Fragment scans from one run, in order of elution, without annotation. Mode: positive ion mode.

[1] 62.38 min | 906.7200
(183.970, 999)
(283.073, 41)
(594.497, 109)
(605.748, 116)
(607.602, 61)
(646.595, 110)
(723.718, 55)
(765.770, 42)
(770.652, 69)
(847.760, 92)
(888.777, 53)
(889.721, 59)

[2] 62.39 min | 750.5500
(93.069, 40)
(95.085, 48)
(119.085, 49)
(184.072, 999)
(185.075, 244)
(186.076, 117)
(266.283, 62)
(361.272, 77)
(364.258, 89)
(387.285, 277)
(390.274, 60)

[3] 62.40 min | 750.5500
(184.002, 83)
(359.198, 75)
(361.233, 156)
(364.213, 999)
(365.210, 75)
(387.252, 460)
(390.246, 655)
(392.266, 280)
(609.531, 153)
(626.574, 45)
(732.548, 304)

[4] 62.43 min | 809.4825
(339.946, 97)
(417.430, 414)
(435.403, 999)
(749.517, 47)
(792.331, 186)

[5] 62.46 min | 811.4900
(184.029, 588)
(340.059, 147)
(341.006, 66)
(342.033, 98)
(417.451, 414)
(418.462, 393)
(419.462, 368)
(435.440, 999)
(436.470, 867)
(437.463, 867)
(537.601, 55)
(627.582, 95)
(630.654, 488)
(631.669, 255)
(632.680, 53)
(648.676, 203)
(649.671, 111)
(751.570, 572)
(752.590, 302)
(792.922, 74)
(793.647, 250)
(794.499, 392)

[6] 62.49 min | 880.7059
(184.024, 999)
(579.589, 77)
(594.588, 43)
(607.653, 64)
(621.565, 90)
(739.718, 88)
(821.690, 217)
(862.587, 42)
(863.612, 78)

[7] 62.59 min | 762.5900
(184.018, 999)
(185.012, 242)
(185.995, 94)
(577.548, 280)
(621.612, 97)

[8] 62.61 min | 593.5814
(113.130, 111)
(127.076, 128)
(141.059, 264)
(155.160, 204)
(165.041, 55)
(169.136, 189)
(183.223, 310)
(197.225, 286)
(207.199, 52)
(211.216, 357)
(221.260, 58)
(225.198, 154)
(239.251, 295)
(257.280, 73)
(281.313, 577)
(297.260, 349)
(309.366, 136)
(319.307, 594)
(337.299, 999)
(575.592, 114)
(576.468, 78)
(585.050, 500)

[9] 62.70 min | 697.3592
(305.304, 203)
(311.361, 42)
(323.315, 999)
(340.020, 274)
(573.589, 65)
(599.587, 71)
(678.727, 508)
(679.727, 919)
(680.388, 798)

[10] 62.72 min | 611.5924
(255.175, 165)
(256.196, 119)
(283.228, 999)
(284.229, 796)
(298.343, 58)
(307.320, 76)
(311.291, 185)
(312.280, 126)
(313.266, 62)
(339.398, 60)
(355.039, 315)
(356.065, 441)
(357.073, 175)
(593.720, 353)
(594.915, 71)

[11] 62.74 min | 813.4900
(184.013, 999)
(207.926, 89)
(418.452, 91)
(419.430, 133)
(435.458, 78)
(436.456, 176)
(437.462, 337)
(438.480, 85)
(439.455, 69)
(474.443, 48)
(605.603, 59)
(606.609, 57)
(627.559, 140)
(628.572, 987)
(714.676, 68)
(725.548, 68)
(726.656, 53)
(753.561, 136)
(754.649, 61)
(794.914, 49)
(795.784, 298)
(796.602, 119)

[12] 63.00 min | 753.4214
(339.986, 157)
(361.304, 558)
(362.270, 256)
(364.297, 127)
(365.243, 134)
(379.361, 977)
(389.338, 62)
(390.372, 118)
(392.287, 999)
(393.286, 873)
(612.673, 134)
(709.556, 50)
(734.771, 75)
(735.742, 471)
(736.468, 319)

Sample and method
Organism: Homo sapiens
Mass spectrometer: LTQ Orbitrap Velos
Preparation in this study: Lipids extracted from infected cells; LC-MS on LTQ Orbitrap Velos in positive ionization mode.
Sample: material: cells; strain: 2B4; dose: MOI 5; time: 48 h post-infection; method: lipidomics, positive ionization, LTQ Orbitrap Velos; treatment: icSARS-CoV delta ORF6 mutant infection
Project: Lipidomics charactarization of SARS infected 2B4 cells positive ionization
